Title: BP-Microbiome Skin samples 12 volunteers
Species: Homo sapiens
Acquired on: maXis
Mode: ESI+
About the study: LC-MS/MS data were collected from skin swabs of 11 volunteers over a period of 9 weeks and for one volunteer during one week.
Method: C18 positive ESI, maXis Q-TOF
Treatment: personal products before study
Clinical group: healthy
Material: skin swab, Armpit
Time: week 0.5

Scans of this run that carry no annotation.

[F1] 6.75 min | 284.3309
93.0381 <12> / 94.9306 <2> / 112.9855 <9> / 127.1425 <12> / 177.1539 <5> / 203.0970 <7> / 213.9995 <8> / 217.0697 <11> / 220.0704 <9> / 239.1586 <9> / 247.2310 <9> / 247.2592 <8> / 265.2548 <9> / 267.2440 <5> / 277.7843 <1> / 284.3322 <100>

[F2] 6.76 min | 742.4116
89.0606 <52> / 133.0825 <45> / 168.1095 <44> / 221.1334 <52> / 254.1460 <63> / 279.0647 <45> / 303.6953 <60> / 311.2840 <66> / 385.1785 <100> / 386.1840 <43> / 389.2999 <49> / 436.8846 <42> / 459.2526 <45> / 477.3111 <52> / 504.7658 <42> / 524.3312 <48> / 661.3839 <43> / 665.3674 <41> / 685.3497 <44> / 727.3804 <46> / 737.3114 <46> / 738.6237 <50>

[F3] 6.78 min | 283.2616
97.0634 <68> / 111.0770 <77> / 121.1033 <87> / 137.1360 <97> / 181.1610 <100> / 181.1958 <50> / 210.1923 <98> / 211.1069 <71> / 213.1859 <82> / 247.2403 <47> / 263.0197 <63> / 264.8865 <82> / 266.2471 <90> / 283.2596 <90>

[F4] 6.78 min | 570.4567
133.0854 <43> / 200.0571 <17> / 255.0722 <17> / 310.2851 <22> / 311.3224 <22> / 315.2916 <15> / 351.1909 <15> / 371.2285 <17> / 383.2361 <18> / 385.1727 <17> / 386.1877 <21> / 415.2449 <17> / 424.8519 <14> / 438.0236 <16> / 461.2099 <15> / 464.7859 <15> / 487.3611 <18> / 491.1559 <18> / 498.9005 <18> / 553.4362 <34> / 557.2330 <16> / 570.4630 <100>

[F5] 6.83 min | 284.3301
90.9845 <39> / 95.0877 <40> / 97.1027 <40> / 125.1332 <31> / 133.1085 <24> / 151.1542 <32> / 174.9016 <33> / 195.1748 <20> / 209.1907 <18> / 225.1126 <26> / 242.2460 <38> / 247.2437 <27> / 261.9378 <34> / 262.9974 <24> / 265.1845 <21> / 265.2528 <28> / 267.2214 <30> / 284.3291 <100>

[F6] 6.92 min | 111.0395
74.9749 <65> / 87.0088 <100> / 88.0037 <84> / 93.0688 <49> / 97.0281 <92> / 99.0101 <92> / 100.0314 <75> / 108.0185 <84>

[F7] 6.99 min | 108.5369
98.0136 <70> / 98.5118 <100> / 99.4100 <18> / 99.5389 <85>

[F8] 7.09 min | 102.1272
88.0219 <100> / 90.5242 <40> / 91.5427 <36> / 97.0273 <100> / 99.5349 <97> / 102.1288 <35>

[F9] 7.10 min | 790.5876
90.0632 <31> / 117.0951 <49> / 121.1447 <42> / 124.0811 <43> / 133.0949 <51> / 177.1108 <100> / 184.0730 <30> / 239.1482 <36> / 265.1614 <30> / 283.2544 <31> / 346.0129 <43> / 499.0602 <31> / 554.1118 <31> / 618.3988 <35> / 664.1315 <46> / 723.9096 <31> / 741.7870 <33> / 752.9333 <36> / 773.5674 <47> / 783.0114 <30> / 785.9122 <30> / 790.5775 <81>

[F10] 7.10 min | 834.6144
83.0513 <32> / 89.0680 <29> / 99.0436 <30> / 133.0862 <46> / 161.1161 <23> / 226.9503 <25> / 229.0876 <24> / 300.9298 <22> / 315.1785 <28> / 330.2009 <22> / 393.2318 <25> / 401.3307 <24> / 462.0426 <25> / 471.2452 <25> / 475.0938 <23> / 477.7668 <23> / 588.3841 <25> / 691.3732 <23> / 720.3571 <32> / 773.1023 <29> / 829.5249 <37> / 834.6086 <100>

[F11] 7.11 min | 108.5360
86.5051 <41> / 97.5104 <36> / 98.5123 <100> / 99.5111 <33> / 105.0107 <33>

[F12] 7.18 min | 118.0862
93.1090 <16> / 118.0848 <100>

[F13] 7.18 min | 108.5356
77.2852 <39> / 87.0032 <22> / 96.0106 <54> / 97.5108 <67> / 98.0136 <72> / 98.5121 <100>

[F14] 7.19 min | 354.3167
216.9204 <65> / 226.9655 <62> / 243.9226 <36> / 246.8186 <16> / 263.1391 <100> / 288.9440 <76> / 313.2920 <71> / 321.2926 <83> / 331.8578 <84> / 333.3007 <81> / 336.2979 <71> / 337.2370 <73>

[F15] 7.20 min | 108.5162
83.3252 <5> / 86.9996 <44> / 98.5095 <100>

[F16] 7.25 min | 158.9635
87.8975 <16> / 90.9761 <100> / 102.0898 <27> / 108.9566 <21> / 141.9595 <29> / 143.0821 <26>

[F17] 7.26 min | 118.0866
107.9029 <22> / 118.0873 <100>

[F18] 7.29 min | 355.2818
85.1038 <20> / 90.9768 <10> / 91.0527 <14> / 118.0879 <19> / 166.9850 <16> / 253.1645 <10> / 259.0308 <13> / 277.1055 <11> / 283.1711 <13> / 288.8730 <10> / 295.2942 <13> / 301.7583 <5> / 332.3070 <11> / 333.1954 <20> / 334.8994 <11> / 337.2282 <16> / 353.2447 <19> / 355.2800 <100>

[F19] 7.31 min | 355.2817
99.1150 <17> / 107.9711 <12> / 127.1201 <13> / 132.0921 <16> / 142.1254 <14> / 149.1348 <15> / 158.9610 <14> / 159.9752 <19> / 165.1661 <17> / 177.0878 <15> / 218.9131 <15> / 263.2385 <28> / 266.2505 <15> / 288.9272 <22> / 313.2865 <13> / 331.2099 <17> / 331.3026 <15> / 332.2979 <13> / 337.2797 <12> / 338.3551 <23> / 341.1935 <13> / 355.2784 <100>

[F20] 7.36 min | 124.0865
100.0313 <20> / 124.0877 <100>

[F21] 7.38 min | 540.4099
90.0595 <13> / 99.1129 <13> / 102.0676 <19> / 205.1162 <15> / 215.1409 <16> / 226.0588 <15> / 226.9653 <16> / 327.2203 <14> / 350.9785 <21> / 357.9023 <14> / 389.3193 <14> / 416.9073 <17> / 429.1570 <18> / 433.8315 <17> / 460.4886 <18> / 495.3961 <22> / 507.3772 <13> / 521.1719 <14> / 523.3617 <15> / 523.7661 <14> / 538.6063 <20> / 540.4117 <100>

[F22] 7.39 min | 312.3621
133.9767 <10> / 158.9634 <9> / 175.1196 <6> / 188.2309 <8> / 205.0478 <7> / 210.1260 <8> / 210.9019 <8> / 244.1678 <10> / 282.2818 <4> / 293.1779 <12> / 296.3266 <8> / 302.2418 <11> / 308.2608 <5> / 312.3630 <100>

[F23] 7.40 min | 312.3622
109.1018 <11> / 238.7590 <3> / 238.7805 <5> / 260.8641 <13> / 276.2820 <9> / 292.1664 <7> / 293.1765 <6> / 312.3615 <100>

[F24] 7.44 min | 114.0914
113.0742 <33> / 114.0910 <100> / 114.1698 <8>

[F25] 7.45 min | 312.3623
112.8482 <4> / 112.8630 <3> / 119.0100 <8> / 120.9851 <4> / 135.0466 <7> / 137.0267 <4> / 155.0156 <6> / 183.1358 <5> / 217.0346 <6> / 228.2732 <2> / 257.1561 <5> / 270.9126 <5> / 272.7743 <2> / 295.1678 <5> / 297.7007 <2> / 312.3621 <100>

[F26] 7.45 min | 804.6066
113.1335 <29> / 133.0873 <46> / 177.1116 <56> / 193.0039 <30> / 240.2265 <31> / 276.1566 <41> / 294.1884 <27> / 311.1862 <34> / 311.2840 <49> / 312.1966 <27> / 312.3161 <34> / 313.2004 <31> / 317.0769 <33> / 330.2026 <34> / 372.1677 <30> / 526.0670 <39> / 547.3931 <64> / 548.4113 <47> / 597.7670 <31> / 666.3986 <28> / 788.5681 <34> / 804.6049 <100>

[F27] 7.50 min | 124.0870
84.0508 <30> / 88.0224 <29> / 90.0199 <34> / 91.0300 <28> / 100.0294 <59> / 109.0375 <29> / 124.0890 <100>

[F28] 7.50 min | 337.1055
101.0600 <41> / 146.0002 <41> / 200.9468 <18> / 201.0736 <25> / 280.1884 <28> / 321.3140 <16> / 324.3572 <28> / 337.1025 <100>

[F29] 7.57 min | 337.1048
85.0800 <18> / 125.0353 <37> / 174.0953 <55> / 189.0010 <32> / 218.9189 <46> / 225.0409 <39> / 239.0633 <42> / 279.0847 <35> / 283.0908 <38> / 311.3086 <47> / 319.2896 <36> / 323.3555 <26> / 337.1059 <100>

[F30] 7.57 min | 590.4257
133.0832 <36> / 134.0942 <33> / 149.0619 <27> / 208.8917 <28> / 213.0119 <33> / 226.9505 <27> / 227.1273 <29> / 227.1992 <31> / 260.9284 <25> / 287.1963 <27> / 325.2042 <33> / 338.2110 <28> / 383.0184 <23> / 406.3768 <24> / 453.2739 <32> / 494.0682 <23> / 494.4130 <28> / 521.0724 <23> / 553.1161 <28> / 583.9328 <26> / 588.4127 <26> / 590.4297 <100>

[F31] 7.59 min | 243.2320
89.0550 <82> / 159.9702 <67> / 174.0114 <100> / 189.1213 <84>

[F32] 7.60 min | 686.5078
109.0977 <46> / 113.1293 <39> / 127.1470 <37> / 133.0866 <46> / 178.1158 <30> / 243.8948 <29> / 252.9022 <51> / 274.9325 <44> / 288.2012 <30> / 311.2921 <37> / 311.3192 <33> / 320.8404 <38> / 347.1793 <31> / 357.2636 <32> / 397.1329 <38> / 422.9696 <37> / 524.6411 <32> / 556.7550 <30> / 669.4609 <37> / 684.4293 <30> / 686.5052 <78> / 686.5118 <100>

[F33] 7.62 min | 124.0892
123.9661 <16> / 124.0303 <17> / 124.0865 <100> / 124.3803 <6>

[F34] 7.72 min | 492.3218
146.0578 <31> / 158.8056 <38> / 177.1168 <46> / 283.1696 <38> / 286.2234 <39> / 307.1068 <90> / 329.3059 <29> / 330.3131 <27> / 363.1718 <100> / 364.1613 <26> / 366.9968 <24> / 419.2389 <26> / 419.3262 <40> / 420.2874 <24> / 468.8450 <31> / 470.3441 <32> / 475.2982 <33> / 475.3976 <34> / 476.2258 <26> / 476.3270 <34> / 482.2663 <33> / 489.3250 <31>

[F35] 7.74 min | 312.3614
99.0437 <19> / 101.0600 <21> / 101.0920 <2> / 151.1419 <17> / 183.0981 <18> / 227.9339 <17> / 252.2323 <19> / 269.2399 <18> / 308.9734 <8> / 312.3622 <100>

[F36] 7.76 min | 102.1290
79.5172 <35> / 88.0262 <33> / 90.5243 <100> / 99.5291 <43> / 102.1302 <81>

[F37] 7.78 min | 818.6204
89.0606 <100> / 98.0826 <50> / 162.0133 <49> / 173.0843 <38> / 177.1120 <40> / 211.2383 <45> / 226.9086 <45> / 255.2692 <41> / 305.1382 <52> / 327.2012 <57> / 397.2595 <46> / 429.1532 <46> / 435.2906 <38> / 450.8562 <65> / 473.0168 <50> / 475.1421 <38> / 601.3644 <40> / 642.7493 <36> / 680.6014 <39> / 728.4372 <34> / 747.9350 <38> / 775.4763 <44>

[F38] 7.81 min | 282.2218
81.0704 <9> / 123.0844 <8> / 134.1010 <9> / 151.9370 <7> / 168.1428 <9> / 169.0850 <12> / 184.0514 <14> / 196.0675 <10> / 199.9305 <10> / 211.1386 <16> / 223.1301 <8> / 224.1409 <4> / 237.1489 <11> / 239.1306 <8> / 241.0250 <7> / 265.2294 <9> / 267.1755 <10> / 282.2213 <100>

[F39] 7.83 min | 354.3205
90.9769 <47> / 139.1127 <52> / 149.0983 <84> / 153.0935 <63> / 216.9292 <39> / 218.9130 <31> / 222.0478 <60> / 227.1123 <33> / 231.0841 <48> / 244.1338 <53> / 319.3038 <52> / 330.7686 <51> / 331.2987 <100> / 332.3093 <42> / 340.0341 <44>

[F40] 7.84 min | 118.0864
100.0791 <13> / 118.0862 <100>

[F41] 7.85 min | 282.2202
131.0206 <27> / 133.9862 <32> / 167.1368 <25> / 168.0324 <29> / 175.0911 <31> / 215.0393 <30> / 216.9178 <23> / 243.1257 <32> / 244.8584 <35> / 245.2319 <18> / 263.1395 <34> / 263.2589 <26> / 282.2183 <100>

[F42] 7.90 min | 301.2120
97.1007 <10> / 139.1527 <12> / 145.1633 <1> / 209.1161 <9> / 241.2509 <7> / 256.0896 <7> / 258.2542 <11> / 259.2423 <12> / 264.0464 <12> / 265.1361 <11> / 276.2600 <10> / 277.2680 <9> / 301.2129 <100>

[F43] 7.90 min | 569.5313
109.1061 <30> / 117.0405 <25> / 123.1156 <23> / 147.0881 <22> / 151.1103 <24> / 163.1516 <27> / 191.1857 <34> / 243.1567 <24> / 301.2099 <23> / 317.1941 <24> / 326.1646 <27> / 333.2449 <32> / 381.0333 <36> / 423.2071 <24> / 468.2518 <22> / 531.1867 <23> / 548.4326 <24> / 550.5296 <26> / 551.4320 <28> / 567.3953 <24> / 567.4943 <25> / 569.5297 <100>

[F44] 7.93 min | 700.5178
155.1098 <33> / 221.1395 <46> / 283.1446 <50> / 291.1958 <43> / 301.2029 <47> / 309.2918 <56> / 311.3018 <30> / 317.1727 <31> / 371.3171 <33> / 445.1258 <33> / 453.3885 <34> / 475.2724 <35> / 490.1526 <36> / 505.3604 <40> / 533.0208 <31> / 554.6183 <35> / 559.1312 <39> / 632.6993 <31> / 655.2689 <46> / 657.3416 <31> / 687.0741 <32> / 700.5159 <100>

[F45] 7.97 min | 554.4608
89.0605 <32> / 158.9660 <40> / 162.9077 <30> / 177.1168 <31> / 221.1363 <38> / 233.0737 <34> / 286.1830 <35> / 321.9378 <68> / 332.2127 <43> / 344.8051 <29> / 404.7353 <31> / 416.7046 <35> / 435.3070 <40> / 464.4390 <42> / 468.8105 <38> / 472.4720 <32> / 476.3300 <27> / 516.9781 <35> / 534.7335 <37> / 538.4405 <32> / 550.8600 <31> / 554.4559 <100>

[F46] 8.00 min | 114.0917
113.0214 <44> / 114.0901 <100> / 114.3313 <14>

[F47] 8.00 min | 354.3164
113.0827 <57> / 131.0864 <31> / 172.0423 <52> / 176.1393 <45> / 215.1089 <5> / 218.9189 <35> / 226.9595 <40> / 227.9639 <43> / 238.0653 <29> / 252.8736 <34> / 295.1985 <47> / 295.2737 <31> / 299.1945 <45> / 313.2829 <51> / 314.2935 <41> / 330.8807 <34> / 331.3067 <49> / 332.3069 <46> / 333.9724 <15> / 349.3158 <40> / 354.3190 <100>

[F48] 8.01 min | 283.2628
79.0516 <53> / 83.0862 <80> / 85.1042 <53> / 88.0746 <47> / 95.0895 <51> / 96.0905 <57> / 111.0792 <51> / 113.1335 <52> / 114.1358 <67> / 125.0955 <84> / 127.1111 <48> / 129.0903 <94> / 135.1113 <48> / 149.1332 <100> / 153.1265 <89> / 157.1283 <63> / 185.1556 <88> / 192.1915 <52> / 193.2000 <63> / 227.2023 <86> / 247.2401 <98> / 265.2513 <95>

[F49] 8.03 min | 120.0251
99.5111 <58> / 108.5190 <51> / 109.5154 <100>

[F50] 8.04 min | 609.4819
120.9807 <27> / 140.0661 <26> / 175.1143 <27> / 270.1995 <27> / 278.8354 <26> / 281.1839 <24> / 283.1876 <20> / 327.2235 <100> / 327.2742 <23> / 328.2247 <22> / 337.8415 <31> / 345.2000 <27> / 399.2070 <20> / 469.3011 <20> / 477.3107 <28> / 496.3018 <20> / 508.2551 <22> / 575.6703 <23> / 595.4844 <29> / 596.4841 <21> / 607.4703 <24> / 609.4786 <25>

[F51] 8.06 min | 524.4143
107.0475 <29> / 196.8617 <30> / 205.1076 <49> / 271.1938 <43> / 285.2823 <70> / 321.8841 <38> / 322.8621 <28> / 331.7959 <34> / 334.9429 <28> / 344.0854 <43> / 366.7948 <37> / 381.3329 <53> / 382.3181 <33> / 429.8614 <38> / 436.0619 <30> / 478.8276 <35> / 479.4063 <53> / 483.1220 <29> / 484.2413 <35> / 507.4174 <28> / 521.3307 <34> / 524.4208 <100>

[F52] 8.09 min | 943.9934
118.0837 <38> / 184.8887 <42> / 264.8610 <51> / 277.1984 <42> / 343.2310 <54> / 374.2380 <41> / 414.8405 <53> / 485.3802 <40> / 489.1232 <38> / 499.0345 <37> / 524.3771 <36> / 603.6436 <41> / 645.2115 <44> / 673.4792 <42> / 678.1562 <46> / 680.8405 <38> / 783.6082 <41> / 880.7476 <49> / 940.2998 <38> / 940.6168 <39> / 941.6597 <38> / 944.0029 <100>

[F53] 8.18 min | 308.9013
102.1280 <34> / 111.1148 <100> / 184.8858 <27> / 250.1340 <43> / 273.8852 <29> / 277.8705 <29> / 277.8937 <52> / 289.1807 <38> / 290.1483 <41> / 300.8681 <38>

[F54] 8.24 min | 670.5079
132.0737 <19> / 133.0832 <18> / 140.9027 <26> / 177.1115 <24> / 207.2228 <26> / 309.9421 <18> / 329.2482 <18> / 361.2990 <17> / 412.7776 <18> / 433.3391 <21> / 451.0587 <33> / 474.6697 <27> / 495.8062 <24> / 510.4089 <27> / 558.6653 <19> / 626.4815 <20> / 655.1969 <21> / 659.9837 <21> / 667.6819 <23> / 667.9131 <22> / 668.5555 <18> / 670.5082 <100>

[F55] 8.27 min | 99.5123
99.0576 <60> / 99.5152 <100>

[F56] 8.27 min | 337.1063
97.1046 <43> / 166.0923 <31> / 168.0374 <49> / 281.9149 <18> / 294.9700 <29> / 317.1656 <38> / 337.1043 <100>

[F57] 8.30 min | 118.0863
91.1382 <47> / 99.0141 <8> / 118.0859 <100>

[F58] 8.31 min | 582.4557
89.0737 <32> / 97.1045 <27> / 113.1356 <22> / 117.0525 <24> / 133.0850 <81> / 151.0221 <22> / 183.2030 <21> / 184.8892 <28> / 211.0579 <24> / 216.9225 <24> / 221.1363 <24> / 223.1600 <26> / 239.1432 <31> / 344.3586 <29> / 365.9085 <27> / 380.7457 <29> / 384.2565 <23> / 446.8508 <23> / 456.1819 <23> / 516.7929 <25> / 537.4143 <24> / 582.4531 <100>

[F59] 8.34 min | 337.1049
100.1189 <33> / 109.1018 <39> / 162.9102 <69> / 178.1289 <35> / 187.1661 <27> / 193.1944 <34> / 267.9756 <29> / 295.1950 <56> / 322.3195 <43> / 335.2924 <13> / 337.1069 <100>

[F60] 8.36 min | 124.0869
122.4260 <9> / 124.0881 <100>

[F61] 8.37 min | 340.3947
180.9204 <13> / 218.8807 <13> / 314.8930 <13> / 315.1400 <9> / 322.2769 <4> / 323.2840 <16> / 337.8600 <7> / 340.3934 <100>

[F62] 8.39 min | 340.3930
97.1006 <10> / 107.9669 <20> / 186.0582 <13> / 198.0519 <20> / 217.0932 <13> / 225.0170 <22> / 303.9136 <14> / 316.9353 <10> / 338.3429 <19> / 340.3934 <100>

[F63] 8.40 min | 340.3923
87.0422 <22> / 125.0293 <24> / 149.0935 <9> / 162.9001 <22> / 184.8940 <14> / 224.8769 <13> / 252.8737 <14> / 277.2115 <6> / 299.1465 <16> / 322.7981 <10> / 338.2804 <14> / 340.3961 <100>
